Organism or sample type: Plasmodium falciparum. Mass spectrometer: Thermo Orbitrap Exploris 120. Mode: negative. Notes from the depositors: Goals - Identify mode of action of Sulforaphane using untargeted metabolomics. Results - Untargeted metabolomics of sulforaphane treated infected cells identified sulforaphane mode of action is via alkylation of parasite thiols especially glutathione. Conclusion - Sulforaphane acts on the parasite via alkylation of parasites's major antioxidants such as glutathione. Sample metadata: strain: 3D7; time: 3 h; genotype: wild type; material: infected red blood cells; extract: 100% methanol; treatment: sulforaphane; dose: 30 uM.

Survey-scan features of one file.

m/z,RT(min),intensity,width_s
677.497,14.46,2.7e6,43
292.828,14.46,2.2e6,27
139.976,14.46,2.2e6,27
198.905,14.46,1.7e6,19
374.773,14.46,1.6e6,32
336.817,14.46,1.2e6,26
739.498,14.46,8.7e5,60
154.915,14.52,1.4e6,10
95.986,14.54,4.5e6,5
116.960,14.55,7.4e6,9
94.981,14.57,2.0e6,7
451.329,14.60,1.0e7,73
116.960,14.64,4.9e6,6
94.981,14.81,2.4e6,13
91.022,14.83,1.0e6,5
225.161,14.86,2.7e6,105
94.981,14.87,3.0e6,5
513.329,14.87,2.4e6,77
514.324,14.95,3.2e6,26
91.022,14.95,1.1e6,10
487.306,15.01,1.7e6,39
91.022,15.05,9.2e5,5
194.906,15.10,1.5e6,4
94.981,15.13,3.7e6,15
318.858,15.21,1.2e6,7
191.020,15.21,8.5e5,7
116.929,15.24,1.6e6,7
191.020,15.32,7.8e5,4
94.981,15.33,3.4e6,19
133.014,15.35,1.5e6,7
189.040,15.36,1.1e6,23
191.020,15.39,3.7e6,11
116.929,15.39,1.8e6,5
194.906,15.42,3.9e6,22
238.892,15.44,2.3e7,6
260.874,15.44,1.4e6,10
316.869,15.44,9.1e5,6
478.791,15.44,8.5e5,6
96.960,15.45,1.1e6,7
133.014,15.48,1.8e6,35
116.929,15.53,2.0e6,6
116.929,15.61,1.4e6,5
91.022,15.71,1.3e6,52
116.929,15.73,9.0e5,6
513.329,15.75,9.6e5,19
145.098,15.78,5.2e6,4
451.329,15.81,2.9e6,19
371.219,15.81,1.7e6,108
319.063,15.81,9.7e5,11
145.098,15.82,5.5e6,8
94.981,15.82,3.4e6,16
385.234,15.82,2.8e6,109
89.024,15.82,1.1e6,148
514.324,15.82,1.0e6,23
172.958,15.82,8.6e5,7
133.014,15.97,1.1e6,18
116.929,16.02,1.2e6,8
94.981,16.04,3.2e6,5
194.906,16.05,3.6e6,5
91.022,16.10,1.3e6,67
94.981,16.21,3.5e6,23
94.981,16.56,3.5e6,14
173.104,16.68,3.4e6,18
89.024,16.68,1.2e6,41
166.984,16.70,9.9e5,53
116.929,16.79,1.2e6,5
94.981,16.87,3.8e6,12
172.958,16.87,1.9e6,64
94.981,16.93,3.4e6,5
194.906,16.93,2.6e6,7
172.958,16.96,1.7e6,7
116.929,17.00,8.9e5,4
94.981,17.07,3.0e6,5
89.024,17.11,1.1e6,4
89.024,17.16,1.1e6,9
91.022,17.16,9.8e5,34
94.981,17.36,2.9e6,7
94.981,17.42,2.9e6,9
94.981,17.58,2.9e6,5
89.024,17.58,1.1e6,51
172.958,17.72,3.0e6,6
294.179,17.72,2.1e6,13
170.997,17.72,1.4e6,4
208.935,17.72,1.0e6,4
232.925,17.72,8.8e5,5
467.141,17.73,2.1e6,6
293.176,17.76,1.1e7,13
91.022,17.82,1.0e6,74
371.157,17.85,8.4e5,12
192.083,17.87,1.6e6,6
385.172,17.87,1.1e6,13
185.075,17.87,1.1e6,5
489.303,17.87,8.7e5,9
144.965,17.87,8.6e5,5
788.545,17.88,1.1e6,29
199.090,17.88,8.6e5,12
451.150,17.88,8.2e5,15
114.936,17.91,9.1e5,5
549.306,17.91,8.5e5,17
94.981,17.94,1.1e7,8
144.965,17.96,1.0e7,6
235.121,17.96,1.2e6,29
514.324,17.98,1.1e7,13
94.981,17.99,1.0e7,12
82.616,18.01,9.1e5,9
81.059,18.05,1.9e6,9
75.278,18.05,1.3e6,9
182.009,18.08,1.1e6,9
199.170,18.11,3.9e6,11
730.524,18.13,2.4e7,18
116.934,18.13,3.1e6,8
306.219,18.13,3.0e6,16
265.148,18.13,2.0e6,14
319.231,18.13,1.8e6,17
307.211,18.13,8.4e5,16
277.184,18.14,8.5e7,11
391.285,18.14,6.7e6,10
970.708,18.14,1.8e6,13
389.270,18.14,1.7e6,11
271.228,18.14,8.0e5,11
241.217,18.16,8.0e5,16
227.202,18.17,5.6e7,13
291.200,18.17,5.0e7,14
955.689,18.17,4.5e6,12
81.170,18.17,1.1e6,17
729.521,18.19,5.4e7,18
255.233,18.19,3.5e7,17
743.537,18.19,3.5e7,21
305.216,18.19,2.0e7,15
503.353,18.19,3.3e6,16
969.705,18.19,3.0e6,14
81.059,18.19,2.7e6,14
517.368,18.19,2.3e6,16
82.616,18.19,1.7e6,16
717.485,18.19,1.5e6,24
531.384,18.19,1.1e6,16
983.720,18.19,1.0e6,20
309.174,18.19,8.0e5,13
451.329,18.20,7.0e7,19
677.497,18.20,4.3e7,17
225.161,18.20,3.0e7,25
739.498,18.20,2.9e7,16
513.329,18.20,2.6e7,19
757.552,18.20,1.4e7,23
399.250,18.20,3.2e6,18
75.278,18.20,2.0e6,14
771.568,18.20,1.5e6,22
82.167,18.20,1.4e6,16
205.160,18.22,1.2e6,37
237.124,18.22,8.4e5,26
453.336,18.25,2.3e6,20
130.931,18.25,2.3e6,6
716.524,18.25,1.2e6,40
112.986,18.25,1.1e6,69
114.936,18.26,1.2e7,14
116.934,18.26,5.4e6,13
203.869,18.26,4.9e6,8
123.902,18.26,1.6e6,28
203.869,18.31,5.5e6,13
205.867,18.31,4.8e6,21
212.835,18.31,2.4e6,31
294.800,18.31,1.7e6,16
216.830,18.31,7.8e5,24
194.869,18.33,1.6e6,10
292.802,18.36,1.2e6,16
487.306,18.37,3.1e6,16
130.931,18.37,2.7e6,18
114.936,18.39,1.1e7,5
214.833,18.39,2.5e6,27
194.869,18.39,1.9e6,4
303.765,18.39,8.7e5,18
194.869,18.45,1.8e6,4
283.801,18.45,7.9e5,18
196.867,18.46,1.6e6,16
285.799,18.46,1.2e6,17
820.571,18.46,1.1e6,54
744.555,18.48,1.1e6,28
294.765,18.48,9.0e5,16
194.869,18.49,1.6e6,12
182.989,18.52,9.7e5,25
182.989,18.86,1.2e6,8
551.285,19.06,2.7e6,13
98.949,19.06,1.8e6,13
182.989,19.12,1.1e6,10
91.022,19.21,9.1e5,5
91.022,19.26,9.0e5,4
91.022,19.46,9.4e5,11
91.022,19.59,1.0e6,9
91.022,19.94,9.7e5,19
91.022,20.05,1.0e6,7
91.022,20.17,1.2e6,9
91.022,20.46,1.1e6,7
91.022,20.58,1.1e6,6
